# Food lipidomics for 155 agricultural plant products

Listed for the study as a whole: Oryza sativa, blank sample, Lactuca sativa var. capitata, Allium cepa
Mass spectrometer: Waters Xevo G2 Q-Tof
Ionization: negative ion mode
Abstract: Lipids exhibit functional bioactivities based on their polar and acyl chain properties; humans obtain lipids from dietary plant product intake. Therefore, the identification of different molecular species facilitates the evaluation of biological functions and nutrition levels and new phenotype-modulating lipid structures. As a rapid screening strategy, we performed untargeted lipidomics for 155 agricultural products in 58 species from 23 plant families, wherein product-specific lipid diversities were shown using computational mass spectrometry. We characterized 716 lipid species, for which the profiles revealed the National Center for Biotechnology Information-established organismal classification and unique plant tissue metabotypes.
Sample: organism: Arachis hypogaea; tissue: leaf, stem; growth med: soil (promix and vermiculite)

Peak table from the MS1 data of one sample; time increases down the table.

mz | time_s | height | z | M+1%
485.2897 | 119 | 2.4e2 | - | -
397.2607 | 120 | 4.0e2 | - | -
121.0407 | 120 | 3.5e2 | - | -
159.9767 | 120 | 2.4e2 | - | -
160.8402 | 120 | 3.2e2 | - | -
479.1279 | 120 | 2.7e2 | - | -
516.1021 | 120 | 2.5e2 | - | -
144.9228 | 120 | 2.5e2 | - | -
671.4648 | 120 | 2.5e2 | - | -
217.8478 | 120 | 6.8e2 | - | -
322.7136 | 120 | 4.8e2 | - | -
134.0318 | 121 | 3.5e2 | - | -
160.8375 | 121 | 2.6e2 | - | -
255.8221 | 121 | 6.8e2 | - | -
514.1004 | 121 | 3.9e2 | - | -
162.8357 | 121 | 3.3e2 | - | -
144.8800 | 121 | 3.7e2 | - | -
324.7212 | 121 | 3.1e2 | - | -
259.8174 | 122 | 5.1e2 | - | -
725.4127 | 123 | 2.5e2 | - | -
162.8389 | 123 | 2.4e2 | - | -
144.9238 | 123 | 2.0e2 | - | -
916.5110 | 124 | 4.5e2 | - | -
160.8421 | 124 | 3.7e2 | - | -
655.2131 | 124 | 3.2e2 | - | -
263.8862 | 124 | 2.5e2 | - | -
713.4204 | 124 | 5.3e2 | - | -
107.0270 | 124 | 2.7e2 | - | -
320.7175 | 125 | 5.3e2 | - | -
101.9363 | 125 | 3.3e2 | - | -
695.4640 | 125 | 4.6e2 | - | -
725.3970 | 125 | 2.4e2 | - | -
127.0521 | 125 | 2.0e2 | - | -
263.8940 | 125 | 3.5e2 | - | -
798.4456 | 125 | 2.5e2 | - | -
138.0198 | 125 | 2.4e2 | - | -
109.0373 | 126 | 4.2e2 | - | -
255.8223 | 126 | 5.5e2 | - | -
297.8709 | 126 | 3.6e2 | - | -
299.8708 | 126 | 3.5e2 | - | -
868.5171 | 126 | 2.8e2 | - | -
257.8212 | 126 | 8.9e2 | - | -
768.4513 | 126 | 7.7e2 | - | -
130.0395 | 126 | 2.8e2 | - | -
324.7153 | 126 | 2.6e2 | - | -
263.8871 | 127 | 3.3e2 | - | -
191.0174 | 127 | 2.2e2 | - | -
303.9443 | 127 | 2.1e2 | - | -
768.4425 | 127 | 7.6e2 | 1 | 76
671.4749 | 127 | 4.6e2 | - | -
162.8419 | 127 | 3.2e2 | - | -
101.9326 | 127 | 2.8e2 | - | -
144.8830 | 127 | 2.2e2 | - | -
136.0492 | 127 | 3.9e2 | - | -
322.7126 | 128 | 4.1e2 | - | -
927.4842 | 128 | 2.2e2 | - | -
118.9222 | 128 | 2.0e2 | - | -
182.8339 | 128 | 2.0e2 | - | -
160.8407 | 128 | 4.0e2 | - | -
674.4019 | 128 | 2.3e2 | - | -
297.8748 | 128 | 4.2e2 | - | -
841.4886 | 128 | 3.6e2 | - | -
805.5239 | 128 | 3.0e2 | - | -
674.4132 | 128 | 2.3e2 | - | -
805.5080 | 129 | 3.6e2 | - | -
649.3804 | 129 | 2.7e2 | - | -
673.2548 | 129 | 2.0e2 | - | -
182.8387 | 129 | 2.0e2 | - | -
600.3467 | 130 | 9.5e2 | 1 | 38
627.3662 | 130 | 8.3e2 | - | -
867.5033 | 130 | 2.4e2 | - | -
756.3020 | 130 | 3.5e2 | - | -
180.8381 | 131 | 7.7e2 | - | -
662.3471 | 131 | 3.9e2 | 1 | 54
1058.6854 | 131 | 2.1e2 | - | -
551.3651 | 131 | 6.2e2 | - | -
861.4883 | 131 | 2.5e2 | - | -
671.4704 | 132 | 3.5e2 | - | -
191.0225 | 132 | 2.8e2 | - | -
225.8007 | 133 | 2.6e2 | - | -
848.3028 | 134 | 8.1e2 | - | -
1447.8748 | 134 | 3.8e2 | 1 | 118
822.4130 | 134 | 8.2e2 | - | -
812.3213 | 134 | 7.2e2 | - | -
727.4449 | 134 | 2.7e2 | - | -
813.3276 | 135 | 6.7e2 | - | -
851.3046 | 135 | 3.7e2 | 1 | 72
808.4258 | 135 | 3.6e2 | - | -
806.3746 | 135 | 3.5e2 | - | -
884.2899 | 135 | 2.0e2 | - | -
101.9330 | 135 | 3.2e2 | - | -
144.8786 | 135 | 2.8e2 | - | -
159.9766 | 135 | 2.2e2 | - | -
785.4696 | 136 | 5.5e2 | - | -
142.8833 | 136 | 3.2e2 | - | -
201.8055 | 136 | 2.7e2 | - | -
514.1137 | 137 | 5.8e2 | - | -
299.2062 | 137 | 3.1e2 | - | -
320.7147 | 137 | 4.4e2 | - | -
259.8182 | 137 | 2.5e2 | - | -
199.8066 | 138 | 6.8e2 | - | -
322.7144 | 138 | 4.1e2 | - | -
130.0387 | 138 | 2.7e2 | - | -
220.8501 | 138 | 2.4e2 | - | -
271.2311 | 138 | 2.2e2 | - | -
221.8425 | 138 | 9.2e2 | - | -
109.0398 | 138 | 8.8e2 | - | -
812.5041 | 138 | 5.1e2 | 1 | 44
756.4606 | 138 | 2.5e2 | - | -
217.8525 | 138 | 2.9e2 | - | -
191.0223 | 138 | 2.2e2 | - | -
261.8885 | 139 | 3.1e2 | - | -
136.0508 | 139 | 2.1e2 | - | -
148.0486 | 139 | 2.1e2 | - | -
867.4188 | 139 | 5.9e2 | - | -
707.4388 | 139 | 5.3e2 | - | -
320.7219 | 139 | 3.1e2 | - | -
832.2976 | 140 | 2.9e2 | - | -
225.8005 | 140 | 4.4e2 | - | -
745.4242 | 140 | 4.1e2 | - | -
592.2632 | 140 | 3.2e2 | - | -
1013.5605 | 140 | 2.8e2 | - | -
673.4710 | 141 | 2.5e2 | - | -
261.8956 | 141 | 4.0e2 | - | -
699.4351 | 141 | 3.2e2 | - | -
671.4570 | 141 | 2.8e2 | - | -
676.4189 | 141 | 7.1e2 | 1 | 50
746.4703 | 141 | 5.0e2 | - | -
136.0505 | 141 | 4.2e2 | - | -
672.4614 | 141 | 2.1e2 | - | -
610.3794 | 142 | 8.9e2 | - | -
439.0712 | 143 | 2.7e2 | - | -
379.1505 | 143 | 7.1e2 | - | -
257.8215 | 143 | 6.4e2 | - | -
423.1437 | 143 | 3.3e2 | - | -
493.2983 | 143 | 2.4e2 | - | -
225.7972 | 143 | 2.1e2 | - | -
500.0700 | 143 | 2.1e2 | - | -
550.3661 | 143 | 2.1e2 | - | -
765.4469 | 144 | 9.4e2 | - | -
406.1452 | 144 | 6.5e2 | - | -
658.4027 | 144 | 6.4e2 | - | -
756.4298 | 144 | 3.2e2 | - | -
134.0373 | 144 | 3.2e2 | - | -
879.4881 | 144 | 2.8e2 | - | -
695.4707 | 145 | 4.9e2 | - | -
724.4752 | 145 | 6.8e2 | - | -
191.0158 | 145 | 2.8e2 | - | -
322.7182 | 146 | 4.0e2 | - | -
659.4194 | 146 | 3.7e2 | - | -
662.4129 | 146 | 3.6e2 | - | -
322.7142 | 146 | 3.5e2 | - | -
480.3115 | 146 | 3.1e2 | - | -
635.3857 | 146 | 7.5e2 | - | -
159.9778 | 146 | 4.5e2 | - | -
199.8106 | 147 | 7.0e2 | - | -
718.4451 | 147 | 2.6e2 | - | -
121.0401 | 147 | 5.7e2 | - | -
607.4001 | 147 | 4.4e2 | - | -
1013.5651 | 147 | 2.6e2 | - | -
726.4676 | 147 | 5.9e2 | - | -
144.9218 | 147 | 2.6e2 | - | -
297.8618 | 148 | 3.3e2 | - | -
299.1990 | 148 | 2.2e2 | - | -
320.7171 | 148 | 4.9e2 | - | -
261.8975 | 148 | 3.0e2 | - | -
734.3888 | 148 | 2.9e2 | - | -
789.5158 | 148 | 5.8e2 | - | -
160.8412 | 149 | 6.8e2 | - | -
847.4902 | 149 | 3.7e2 | - | -
257.8226 | 149 | 5.5e2 | - | -
736.3638 | 149 | 2.1e2 | - | -
490.1098 | 149 | 2.1e2 | - | -
704.4204 | 149 | 2.0e2 | - | -
793.4464 | 150 | 2.2e2 | - | -
101.9411 | 150 | 3.1e2 | - | -
144.9270 | 150 | 2.6e2 | - | -
863.4746 | 150 | 2.6e2 | - | -
844.4375 | 150 | 2.0e2 | - | -
221.8431 | 150 | 9.4e2 | - | -
109.0426 | 150 | 7.2e2 | - | -
255.8235 | 150 | 5.5e2 | - | -
492.1057 | 150 | 2.4e2 | - | -
697.4919 | 150 | 2.3e2 | - | -
699.5016 | 150 | 2.1e2 | - | -
740.4671 | 150 | 4.6e2 | - | -
663.4249 | 151 | 6.4e2 | - | -
768.4418 | 151 | 4.4e2 | - | -
261.8945 | 151 | 4.3e2 | - | -
259.8182 | 151 | 4.1e2 | - | -
225.7940 | 151 | 2.8e2 | - | -
159.9751 | 151 | 4.3e2 | - | -
695.4719 | 152 | 3.2e2 | - | -
868.4990 | 152 | 4.7e2 | - | -
841.4990 | 152 | 4.7e2 | - | -
148.0483 | 152 | 3.7e2 | - | -
665.4359 | 152 | 3.0e2 | - | -
664.4159 | 152 | 8.0e2 | - | -
762.2565 | 152 | 4.9e2 | - | -
662.4039 | 153 | 3.5e2 | - | -
142.8850 | 153 | 3.4e2 | - | -
101.9347 | 153 | 2.5e2 | - | -
760.2630 | 153 | 8.4e2 | - | -
723.4576 | 153 | 5.1e2 | - | -
905.5207 | 153 | 3.1e2 | - | -
160.8404 | 153 | 2.9e2 | - | -
665.4229 | 153 | 3.1e2 | - | -
756.4617 | 153 | 2.6e2 | - | -
646.4227 | 153 | 9.0e2 | 1 | 27
123.0561 | 153 | 5.9e2 | - | -
842.4918 | 154 | 3.1e2 | - | -
637.3851 | 154 | 5.2e2 | 1 | 32
772.4608 | 154 | 2.9e2 | - | -
160.8467 | 154 | 4.5e2 | - | -
263.8920 | 154 | 2.4e2 | - | -
671.4657 | 154 | 5.6e2 | - | -
257.8196 | 154 | 5.1e2 | - | -
760.2510 | 155 | 4.2e2 | - | -
867.5021 | 155 | 4.4e2 | - | -
320.7167 | 155 | 4.0e2 | - | -
694.4757 | 155 | 2.6e2 | - | -
201.8053 | 155 | 2.3e2 | - | -
221.8463 | 155 | 7.2e2 | - | -
722.4579 | 155 | 3.8e2 | - | -
255.8210 | 155 | 5.6e2 | - | -
723.4627 | 155 | 4.9e2 | - | -
755.4435 | 155 | 3.3e2 | - | -
691.4252 | 155 | 2.6e2 | - | -
257.8237 | 156 | 5.2e2 | - | -
121.0437 | 156 | 3.4e2 | - | -
869.4962 | 156 | 2.9e2 | - | -
162.8371 | 156 | 2.8e2 | - | -
873.5304 | 156 | 6.0e2 | - | -
636.4293 | 156 | 2.9e2 | - | -
195.8130 | 157 | 9.4e2 | - | -
134.0334 | 157 | 4.3e2 | - | -
144.9199 | 157 | 3.1e2 | - | -
697.4722 | 157 | 2.6e2 | - | -
146.9688 | 157 | 2.1e2 | - | -
322.7132 | 157 | 4.1e2 | - | -
821.5128 | 157 | 2.9e2 | - | -
106.0395 | 157 | 2.2e2 | - | -
261.8925 | 157 | 4.4e2 | - | -
259.8158 | 157 | 2.9e2 | - | -
868.5114 | 157 | 7.1e2 | - | -
883.4548 | 157 | 3.2e2 | - | -
884.4061 | 158 | 3.3e2 | - | -
199.8059 | 158 | 8.0e2 | - | -
872.5279 | 158 | 7.5e2 | - | -
841.4863 | 158 | 5.1e2 | - | -
852.5279 | 158 | 7.1e2 | - | -
867.5005 | 158 | 3.2e2 | - | -
702.4444 | 158 | 2.9e2 | - | -
857.4807 | 158 | 2.0e2 | - | -
694.4799 | 158 | 6.0e2 | - | -
101.9389 | 158 | 3.8e2 | - | -
263.8871 | 158 | 3.3e2 | - | -
695.4675 | 159 | 6.3e2 | - | -
223.8410 | 159 | 2.2e2 | - | -
136.0529 | 159 | 2.1e2 | - | -
109.0406 | 159 | 7.7e2 | - | -
869.4964 | 159 | 3.5e2 | - | -
965.4966 | 159 | 2.9e2 | - | -
408.1634 | 160 | 5.3e2 | - | -
101.9337 | 160 | 3.6e2 | - | -
299.2005 | 160 | 3.3e2 | - | -
843.5130 | 160 | 2.8e2 | - | -
786.4875 | 160 | 7.5e2 | - | -
440.0755 | 160 | 5.8e2 | - | -
130.0451 | 160 | 2.3e2 | - | -
221.8425 | 161 | 9.0e2 | - | -
442.0736 | 161 | 7.5e2 | - | -
398.1298 | 161 | 7.0e2 | - | -
322.7178 | 161 | 3.0e2 | - | -
159.9751 | 161 | 2.5e2 | - | -
257.8203 | 162 | 7.3e2 | - | -
995.5481 | 162 | 5.1e2 | - | -
144.9277 | 162 | 2.8e2 | - | -
840.4894 | 162 | 2.5e2 | - | -
144.8790 | 163 | 6.9e2 | - | -
136.0496 | 163 | 2.7e2 | - | -
1014.5778 | 163 | 8.9e2 | - | -
995.5641 | 163 | 6.5e2 | 1 | 35
727.4603 | 163 | 5.6e2 | - | -
635.3836 | 163 | 4.3e2 | - | -
949.5585 | 163 | 3.2e2 | - | -
121.0395 | 163 | 3.1e2 | - | -
1030.5731 | 163 | 2.5e2 | - | -
727.4730 | 164 | 4.9e2 | - | -
998.5783 | 164 | 6.0e2 | - | -
671.4743 | 164 | 5.4e2 | - | -
952.5722 | 164 | 5.4e2 | - | -
968.5791 | 164 | 5.1e2 | - | -
1005.5387 | 164 | 2.5e2 | 1 | 64
985.5263 | 164 | 2.3e2 | - | -
134.0353 | 164 | 5.1e2 | - | -
850.5050 | 164 | 4.4e2 | - | -
259.8186 | 164 | 2.0e2 | - | -
839.4640 | 164 | 4.6e2 | - | -
951.5739 | 165 | 5.9e2 | - | -
123.0570 | 165 | 3.6e2 | - | -
164.8352 | 165 | 2.2e2 | - | -
160.8426 | 165 | 3.2e2 | - | -
221.8425 | 165 | 7.4e2 | - | -
856.5076 | 165 | 2.3e2 | - | -
101.9389 | 166 | 5.4e2 | - | -
865.5087 | 166 | 2.5e2 | - | -
849.5039 | 166 | 9.1e2 | - | -
322.7201 | 166 | 3.8e2 | - | -
672.4686 | 166 | 3.7e2 | - | -
847.4885 | 166 | 5.0e2 | - | -
465.3083 | 167 | 2.6e2 | - | -
255.8251 | 167 | 8.6e2 | - | -
798.4853 | 167 | 5.1e2 | - | -
320.7167 | 167 | 3.7e2 | - | -
305.9382 | 167 | 3.7e2 | - | -
318.7225 | 167 | 2.9e2 | - | -
257.8150 | 168 | 7.9e2 | - | -
831.5016 | 168 | 7.0e2 | 1 | 25
861.4153 | 168 | 6.7e2 | - | -
828.4717 | 168 | 3.2e2 | 1 | 72
763.4872 | 169 | 2.5e2 | - | -
855.4967 | 169 | 2.4e2 | - | -
669.4448 | 169 | 2.4e2 | - | -
697.4868 | 170 | 2.7e2 | - | -
144.8808 | 170 | 3.6e2 | - | -
142.8876 | 170 | 3.3e2 | - | -
827.5119 | 170 | 2.0e2 | - | -
695.4681 | 170 | 5.8e2 | - | -
752.5174 | 170 | 3.0e2 | - | -
116.9297 | 170 | 2.5e2 | - | -
299.1986 | 171 | 4.4e2 | - | -
195.8135 | 171 | 8.1e2 | - | -
695.4551 | 171 | 3.3e2 | - | -
786.5059 | 171 | 2.8e2 | - | -
857.5194 | 171 | 2.7e2 | - | -
225.7992 | 172 | 3.0e2 | - | -
135.0215 | 172 | 2.2e2 | - | -
223.8385 | 172 | 2.8e2 | - | -
221.8378 | 172 | 7.8e2 | - | -
665.4588 | 172 | 6.8e2 | - | -
787.5000 | 172 | 2.7e2 | - | -
695.4730 | 172 | 3.9e2 | - | -
848.5313 | 172 | 3.7e2 | 1 | 77
745.4740 | 172 | 3.7e2 | - | -
136.0533 | 172 | 2.2e2 | - | -
775.4983 | 173 | 7.3e2 | - | -
144.8847 | 173 | 4.6e2 | - | -
255.8230 | 173 | 5.7e2 | - | -
144.9221 | 173 | 4.4e2 | - | -
384.1658 | 173 | 5.9e2 | - | -
371.3161 | 173 | 5.8e2 | - | -
322.7154 | 173 | 3.9e2 | - | -
998.5849 | 173 | 2.8e2 | - | -
987.5415 | 173 | 2.1e2 | - | -
142.8786 | 173 | 5.3e2 | - | -
320.7199 | 173 | 4.0e2 | - | -
111.0074 | 173 | 2.1e2 | - | -
485.2814 | 173 | 2.1e2 | - | -
374.1288 | 174 | 8.1e2 | - | -
997.5497 | 174 | 6.7e2 | - | -
259.8167 | 174 | 2.6e2 | - | -
840.5360 | 174 | 7.4e2 | - | -
384.1578 | 174 | 4.1e2 | - | -
221.8418 | 175 | 8.6e2 | - | -
680.4598 | 175 | 5.7e2 | - | -
681.4522 | 175 | 3.8e2 | - | -
121.0390 | 175 | 3.5e2 | - | -
148.0523 | 175 | 2.5e2 | - | -
832.5044 | 175 | 7.5e2 | - | -
857.5354 | 175 | 7.3e2 | - | -
257.8154 | 175 | 4.4e2 | - | -
664.4557 | 175 | 2.6e2 | - | -
159.9801 | 175 | 2.5e2 | - | -
200.8563 | 175 | 2.1e2 | - | -
849.5108 | 176 | 6.1e2 | - | -
997.5796 | 176 | 3.0e2 | - | -
263.8834 | 176 | 2.3e2 | - | -
923.4528 | 176 | 3.3e2 | - | -
201.7991 | 176 | 3.1e2 | - | -
966.4948 | 176 | 3.7e2 | - | -
847.5046 | 176 | 6.3e2 | - | -
513.3112 | 176 | 6.2e2 | - | -
299.1939 | 176 | 3.9e2 | - | -
109.0402 | 177 | 7.4e2 | - | -
199.8057 | 177 | 7.3e2 | - | -
844.4783 | 177 | 2.0e2 | - | -
965.4877 | 177 | 7.9e2 | - | -
903.4963 | 177 | 5.3e2 | - | -
162.8395 | 177 | 4.6e2 | - | -
791.5130 | 177 | 4.2e2 | - | -
904.4566 | 177 | 3.2e2 | - | -
844.4983 | 177 | 2.8e2 | - | -
949.5030 | 177 | 6.2e2 | - | -
854.5067 | 177 | 4.3e2 | - | -
680.4542 | 177 | 2.3e2 | - | -
823.4927 | 177 | 6.5e2 | - | -
255.8228 | 178 | 4.9e2 | - | -
663.4374 | 178 | 4.7e2 | - | -
873.5430 | 178 | 3.5e2 | - | -
